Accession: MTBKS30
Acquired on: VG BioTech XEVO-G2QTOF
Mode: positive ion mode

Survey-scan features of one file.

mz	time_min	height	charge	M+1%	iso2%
118.943	0.68	4.3e2	-	-	-
113.961	0.68	3.6e2	-	-	-
186.957	0.69	5.5e2	-	-	-
68.983	0.72	5.2e2	-	-	-
226.991	0.72	4.7e2	-	-	-
640.873	0.72	4.2e2	-	-	-
134.994	0.72	3.6e2	-	-	-
115.988	0.72	6.6e2	-	-	-
354.930	0.73	4.6e2	-	-	-
386.922	0.73	4.0e2	-	-	-
73.531	0.73	6.7e2	-	-	-
411.927	0.73	5.4e2	-	-	-
243.998	0.73	4.0e2	-	-	-
87.993	0.73	6.2e2	-	-	-
227.986	0.73	4.6e2	-	-	-
288.957	0.73	4.4e2	-	-	-
450.898	0.73	4.2e2	-	-	-
82.537	0.73	5.3e2	-	-	-
314.955	0.73	4.9e2	-	-	-
316.951	0.73	4.0e2	-	-	-
133.999	0.73	7.9e2	-	-	-
68.981	0.73	7.7e2	-	-	-
116.985	0.73	6.4e2	-	-	-
524.900	0.73	5.2e2	-	-	-
140.961	0.73	4.5e2	-	-	-
612.894	0.73	4.3e2	-	-	-
451.900	0.73	3.7e2	-	-	-
355.932	0.73	3.6e2	-	-	-
286.958	0.74	8.8e2	-	-	-
82.013	0.74	6.1e2	-	-	-
265.015	0.74	5.9e2	-	-	-
298.942	0.74	4.6e2	-	-	-
287.957	0.74	3.6e2	-	-	-
582.899	0.74	3.6e2	-	-	-
410.922	0.74	9.8e2	-	-	-
412.922	0.74	9.1e2	-	-	-
296.945	0.74	8.5e2	-	-	-
296.938	0.74	7.3e2	-	-	-
66.019	0.74	5.4e2	-	-	-
227.983	0.74	4.8e2	-	-	-
498.905	0.74	4.3e2	-	-	-
94.044	0.74	9.1e2	-	-	-
354.933	0.74	4.7e2	-	-	-
642.896	0.75	4.2e2	-	-	-
525.906	0.75	3.9e2	-	-	-
231.920	0.75	3.7e2	-	-	-
134.995	0.75	7.8e2	-	-	-
411.927	0.75	6.3e2	-	-	-
413.874	0.75	4.6e2	-	-	-
496.909	0.75	4.4e2	-	-	-
157.015	0.75	4.2e2	-	-	-
639.881	0.75	9.9e2	-	-	-
88.990	0.75	6.7e2	-	-	-
411.922	0.75	5.2e2	-	-	-
94.045	0.76	8.6e2	-	-	-
270.949	0.76	9.0e2	1	22	-
115.990	0.76	4.7e2	-	-	-
140.963	0.76	4.3e2	-	-	-
107.000	0.76	5.2e2	-	-	-
386.926	0.76	3.6e2	-	-	-
297.944	0.76	3.8e2	-	-	-
288.951	0.77	4.0e2	-	-	-
286.953	0.77	3.6e2	-	-	-
434.847	0.78	6.0e2	1	39	33
352.885	0.78	5.3e2	-	-	-
518.809	0.78	1.1e3	-	-	-
520.806	0.78	6.1e2	-	-	-
574.750	0.78	3.9e2	-	-	-
324.869	0.79	3.6e2	-	-	-
742.667	0.79	5.7e2	-	-	-
602.772	0.79	5.0e2	-	-	-
492.790	0.79	3.6e2	-	-	-
658.710	0.79	4.8e2	-	-	-
572.748	0.79	7.1e2	1	23	70
908.599	0.79	3.6e2	-	-	-
656.716	0.80	6.4e2	-	-	-
1173.420	0.80	3.8e2	-	-	-
714.646	0.80	3.6e2	-	-	-
462.762	0.80	7.9e2	-	-	-
923.568	0.80	3.7e2	-	-	-
1090.494	0.81	6.1e2	-	-	-
1004.530	0.81	3.5e2	-	-	-
1047.529	0.81	3.7e2	-	-	-
1302.375	0.81	5.1e2	-	-	-
1130.485	0.81	5.9e2	-	-	-
1341.360	0.81	5.3e2	1	79	-
1214.406	0.81	5.0e2	-	-	-
1298.401	0.81	4.1e2	-	-	-
1089.489	0.81	6.6e2	-	-	-
922.560	0.81	6.6e2	-	-	-
1257.400	0.81	6.5e2	1	80	-
1004.513	0.81	6.0e2	-	-	-
920.556	0.81	5.6e2	-	-	-
543.723	0.81	5.6e2	-	-	-
1007.496	0.81	4.2e2	1	63	-
1468.301	0.82	7.4e2	-	-	-
1298.372	0.82	5.2e2	-	-	-
630.693	0.82	4.1e2	-	-	-
1497.628	0.82	3.9e2	-	-	-
1173.444	0.82	8.7e2	1	103	-
1383.335	0.82	5.9e2	-	-	-
1259.418	0.82	5.0e2	-	-	-
1049.003	0.82	4.2e2	-	-	-
1412.347	0.82	3.6e2	1	53	-
376.806	0.82	1.0e3	-	-	-
921.549	0.82	9.9e2	-	-	-
1214.422	0.82	9.8e2	-	-	-
1470.298	0.82	5.4e2	-	-	-
1260.401	0.82	4.0e2	-	-	-
1425.343	0.82	3.9e2	-	-	-
882.572	0.82	8.5e2	-	-	-
1385.339	0.82	6.6e2	-	-	-
1426.318	0.82	5.3e2	1	102	59
1172.429	0.82	4.7e2	-	-	-
881.570	0.82	3.6e2	-	-	-
1089.971	0.82	3.5e2	1	74	-
1427.347	0.82	3.5e2	-	-	-
628.705	0.82	1.0e3	1	13	-
1342.364	0.82	5.8e2	1	92	74
882.561	0.82	5.5e2	-	-	-
1174.942	0.82	3.9e2	2	158	-
1258.897	0.82	3.6e2	-	-	-
1050.500	0.83	9.7e2	-	-	-
1258.404	0.83	8.8e2	-	-	-
1215.421	0.83	8.3e2	-	-	-
210.882	0.83	7.6e2	-	-	-
714.657	0.83	5.8e2	-	-	-
923.555	0.83	4.0e2	-	-	-
1217.449	0.83	3.5e2	-	-	-
1301.387	0.83	8.1e2	1	110	-
1134.461	0.83	7.2e2	1	16	-
921.565	0.83	6.2e2	-	-	-
1469.305	0.83	5.6e2	-	-	-
1257.423	0.83	5.2e2	-	-	-
798.616	0.83	5.2e2	-	-	-
1175.464	0.83	4.1e2	-	-	-
1386.340	0.83	7.0e2	-	-	-
1258.378	0.83	5.6e2	-	-	-
1173.421	0.83	5.0e2	-	-	-
1088.479	0.83	4.5e2	-	-	-
1384.322	0.83	7.9e2	-	-	-
1049.492	0.83	7.1e2	-	-	-
879.570	0.83	6.3e2	-	-	-
1176.422	0.83	4.2e2	-	-	-
1299.390	0.83	8.1e2	-	-	-
1006.499	0.83	4.6e2	-	-	-
922.567	0.83	4.2e2	-	-	-
461.768	0.83	4.0e2	-	-	-
1382.368	0.83	3.8e2	-	-	-
922.536	0.84	4.4e2	1	45	-
583.759	0.84	5.2e2	-	-	-
448.740	0.84	8.4e2	-	-	-
632.664	0.84	5.3e2	-	-	-
380.771	0.84	4.9e2	-	-	-
333.889	0.84	7.4e2	-	-	-
349.883	0.84	6.1e2	-	-	-
601.771	0.84	4.5e2	-	-	-
296.810	0.84	4.1e2	-	-	-
534.700	0.84	1.1e3	-	-	-
331.873	0.84	8.8e2	-	-	-
450.735	0.84	6.7e2	-	-	-
282.814	0.84	6.4e2	-	-	-
265.924	0.84	4.8e2	-	-	-
306.952	0.84	3.8e2	-	-	-
282.818	0.85	8.8e2	-	-	-
532.710	0.85	8.7e2	-	-	-
390.911	0.85	3.8e2	-	-	-
195.977	0.85	6.7e2	-	-	-
208.974	0.85	5.8e2	-	-	-
224.985	0.85	5.8e2	-	-	-
534.709	0.85	4.9e2	-	-	-
183.959	0.85	4.4e2	-	-	-
179.982	0.85	3.7e2	-	-	-
296.065	0.85	8.6e2	-	-	-
382.085	0.85	7.8e2	-	-	-
114.893	0.85	7.0e2	-	-	-
321.843	0.85	6.6e2	-	-	-
105.109	0.86	6.3e2	-	-	-
410.987	0.86	4.5e2	-	-	-
167.023	0.86	4.0e2	-	-	-
214.849	0.86	8.5e2	-	-	-
359.903	0.86	3.5e2	-	-	-
304.149	0.86	1.0e3	-	-	-
175.119	0.86	7.6e2	-	-	-
116.034	0.86	4.8e2	-	-	-
120.065	0.86	6.6e2	-	-	-
310.829	0.86	9.9e2	-	-	-
336.948	0.86	8.3e2	-	-	-
87.043	0.86	3.8e2	-	-	-
81.033	0.87	5.5e2	-	-	-
176.891	0.87	4.6e2	-	-	-
186.016	0.87	1.0e3	-	-	-
383.081	0.87	6.2e2	-	-	-
373.031	0.87	4.5e2	-	-	-
258.147	0.87	4.0e2	-	-	-
298.993	0.87	9.2e2	-	-	-
176.894	0.87	3.9e2	-	-	-
181.070	0.88	6.2e2	-	-	-
159.075	0.88	6.1e2	-	-	-
357.024	0.88	6.0e2	-	-	-
490.178	0.88	3.7e2	-	-	-
310.825	0.88	3.8e2	-	-	-
298.990	0.88	6.4e2	-	-	-
258.143	0.88	4.1e2	-	-	-
159.079	0.89	6.1e2	-	-	-
176.102	0.89	3.9e2	-	-	-
249.040	0.89	1.0e3	-	-	-
335.072	0.89	5.5e2	-	-	-
118.085	0.89	9.6e2	-	-	-
290.965	0.89	5.3e2	-	-	-
85.027	0.89	5.1e2	-	-	-
143.080	0.89	3.9e2	-	-	-
285.013	0.89	3.7e2	-	-	-
145.050	0.89	4.4e2	-	-	-
204.080	0.89	4.1e2	-	-	-
143.082	0.90	4.4e2	-	-	-
564.213	0.90	4.4e2	-	-	-
145.046	0.90	4.4e2	-	-	-
456.121	0.90	4.1e2	-	-	-
247.059	0.90	1.0e3	-	-	-
204.086	0.90	8.3e2	-	-	-
173.019	0.90	4.9e2	-	-	-
305.965	0.91	5.3e2	-	-	-
114.971	0.91	4.7e2	-	-	-
255.105	0.91	3.6e2	-	-	-
241.891	0.91	5.7e2	-	-	-
128.950	0.91	5.5e2	-	-	-
274.938	0.91	4.6e2	-	-	-
457.114	0.91	3.9e2	-	-	-
331.959	0.91	5.8e2	-	-	-
323.976	0.91	4.5e2	-	-	-
335.078	0.91	3.8e2	-	-	-
331.890	0.92	3.8e2	-	-	-
368.041	0.92	3.6e2	-	-	-
130.965	0.92	7.8e2	-	-	-
259.902	0.92	6.7e2	-	-	-
140.992	0.92	3.5e2	-	-	-
495.024	0.92	5.1e2	-	-	-
203.049	0.92	4.0e2	-	-	-
70.065	0.92	3.5e2	-	-	-
591.990	0.92	5.4e2	-	-	-
433.020	0.92	3.5e2	-	-	-
247.056	0.93	8.4e2	-	-	-
157.048	0.93	8.3e2	-	-	-
458.188	0.93	8.0e2	-	-	-
147.065	0.93	6.0e2	-	-	-
429.938	0.93	5.3e2	-	-	-
293.060	0.93	5.3e2	-	-	-
486.033	0.93	4.4e2	-	-	-
149.066	0.93	4.3e2	-	-	-
343.130	0.93	3.8e2	-	-	-
255.108	0.93	3.8e2	-	-	-
456.110	0.93	3.6e2	-	-	-
263.016	0.93	9.6e2	-	-	-
494.008	0.93	7.1e2	-	-	-
837.134	0.93	6.5e2	-	-	-
233.982	0.93	3.6e2	-	-	-
225.016	0.93	8.8e2	-	-	-
836.123	0.93	6.9e2	-	-	-
495.005	0.93	3.9e2	-	-	-
111.043	0.93	9.2e2	-	-	-
187.000	0.93	8.8e2	-	-	-
455.108	0.93	8.4e2	-	-	-
384.082	0.93	7.3e2	1	27	-
289.093	0.93	6.0e2	-	-	-
739.168	0.93	5.2e2	-	-	-
432.169	0.93	4.0e2	-	-	-
142.125	0.94	9.7e2	-	-	-
326.117	0.94	6.4e2	-	-	-
837.151	0.94	5.8e2	-	-	-
476.163	0.94	5.6e2	1	36	-
186.075	0.94	4.4e2	-	-	-
139.038	0.94	9.0e2	-	-	-
226.068	0.94	6.8e2	-	-	-
723.192	0.94	6.4e2	1	38	-
286.090	0.94	6.2e2	-	-	-
117.073	0.94	6.0e2	-	-	-
351.073	0.94	5.4e2	-	-	-
337.088	0.94	4.0e2	-	-	-
505.177	0.94	3.7e2	-	-	-
335.074	0.94	8.2e2	-	-	-
99.044	0.94	8.0e2	-	-	-
115.038	0.94	6.8e2	-	-	-
271.084	0.94	4.0e2	-	-	-
545.134	0.94	3.7e2	-	-	-
900.206	0.94	3.6e2	-	-	-
441.100	0.94	8.3e2	-	-	-
147.068	0.94	7.9e2	-	-	-
836.130	0.94	6.6e2	-	-	-
247.062	0.94	3.9e2	-	-	-
558.087	0.94	1.0e3	-	-	-
69.033	0.94	9.8e2	-	-	-
289.089	0.94	7.5e2	-	-	-
109.028	0.95	7.7e2	-	-	-
247.100	0.95	9.3e2	-	-	-
544.137	0.95	5.4e2	-	-	-
271.078	0.95	4.8e2	-	-	-
525.178	0.95	4.5e2	-	-	-
307.105	0.95	3.5e2	-	-	-
444.165	0.95	5.0e2	-	-	-
351.066	0.95	4.7e2	-	-	-
505.170	0.95	3.6e2	-	-	-
124.038	0.95	1.0e3	-	-	-
345.129	0.95	9.9e2	-	-	-
147.063	0.95	4.9e2	-	-	-
523.180	0.95	9.1e2	-	-	-
332.135	0.95	7.4e2	-	-	-
712.197	0.95	6.7e2	2	69	-
577.096	0.95	4.3e2	-	-	-
158.118	0.95	4.3e2	-	-	-
424.147	0.95	4.2e2	-	-	-
326.113	0.95	3.9e2	-	-	-
836.120	0.95	7.1e2	-	-	-
289.097	0.95	6.1e2	-	-	-
302.136	0.95	5.4e2	-	-	-
883.260	0.95	4.2e2	2	57	-
442.154	0.96	1.0e3	1	21	25
129.018	0.96	6.8e2	-	-	-
347.142	0.96	4.0e2	-	-	-
544.127	0.96	3.8e2	-	-	-
158.116	0.96	3.6e2	-	-	-
723.198	0.96	6.5e2	1	32	-
265.110	0.96	6.0e2	-	-	-
307.084	0.96	5.7e2	-	-	-
215.139	0.96	5.2e2	-	-	-
174.112	0.96	4.5e2	-	-	-
523.193	0.96	4.3e2	-	-	-
162.076	0.96	3.9e2	-	-	-
147.073	0.96	3.6e2	-	-	-
144.101	0.96	9.9e2	-	-	-
294.003	0.96	6.7e2	-	-	-
712.206	0.96	6.0e2	2	50	-
783.212	0.96	5.3e2	-	-	-
229.154	0.96	9.8e2	-	-	-
226.072	0.96	9.4e2	-	-	-
307.098	0.96	4.6e2	-	-	-
441.094	0.96	4.6e2	-	-	-
136.061	0.96	6.1e2	-	-	-
172.098	0.96	4.5e2	-	-	-
206.102	0.96	3.6e2	-	-	-
348.069	0.97	8.5e2	-	-	-
370.082	0.97	7.8e2	-	-	-
174.075	0.97	7.1e2	-	-	-
256.082	0.97	4.4e2	-	-	-
225.012	0.97	4.4e2	-	-	-
461.205	0.97	4.3e2	-	-	-
345.137	0.97	4.1e2	-	-	-
160.108	0.97	4.0e2	-	-	-
335.072	0.97	7.8e2	-	-	-
263.096	0.97	4.3e2	-	-	-
233.987	0.97	3.9e2	-	-	-
142.088	0.97	3.9e2	-	-	-
837.128	0.97	8.0e2	-	-	-
233.059	0.97	9.9e2	-	-	-
162.021	0.97	9.8e2	-	-	-
426.161	0.97	5.6e2	-	-	-
226.068	0.97	5.6e2	-	-	-
650.210	0.97	5.2e2	1	26	-
495.023	0.97	5.1e2	-	-	-
324.016	0.97	3.9e2	-	-	-
335.077	0.98	8.4e2	-	-	-
379.174	0.98	4.5e2	-	-	-
265.108	0.98	3.7e2	-	-	-
384.082	0.98	5.0e2	1	33	-
337.090	0.98	3.6e2	-	-	-
187.001	0.98	4.8e2	-	-	-
277.029	0.98	3.9e2	-	-	-
397.037	0.98	5.6e2	-	-	-
348.064	0.98	4.6e2	-	-	-
294.007	0.98	4.6e2	-	-	-
228.122	0.99	8.8e2	-	-	-
186.998	0.99	5.3e2	-	-	-
837.141	0.99	4.0e2	-	-	-
256.128	0.99	3.6e2	-	-	-
306.005	0.99	6.5e2	-	-	-
307.090	0.99	5.0e2	-	-	-
216.966	0.99	3.9e2	-	-	-
346.042	0.99	3.7e2	-	-	-
277.933	0.99	3.7e2	-	-	-
72.081	0.99	9.5e2	-	-	-
368.003	0.99	4.3e2	-	-	-
495.016	0.99	6.6e2	-	-	-
664.120	0.99	4.3e2	-	-	-
300.048	1.00	6.0e2	-	-	-
230.991	1.00	4.6e2	-	-	-
381.186	1.00	3.9e2	-	-	-
277.033	1.00	3.9e2	-	-	-
230.985	1.00	3.7e2	-	-	-
384.086	1.00	3.7e2	-	-	-
100.041	1.00	3.6e2	-	-	-
346.048	1.00	3.6e2	-	-	-
228.124	1.00	6.3e2	-	-	-
397.041	1.01	3.6e2	-	-	-
262.094	1.01	9.7e2	-	-	-
277.033	1.01	4.9e2	-	-	-
310.084	1.02	6.0e2	-	-	-
177.041	1.02	5.7e2	-	-	-
332.135	1.02	3.9e2	-	-	-
141.959	1.02	4.1e2	-	-	-
100.038	1.02	3.7e2	-	-	-
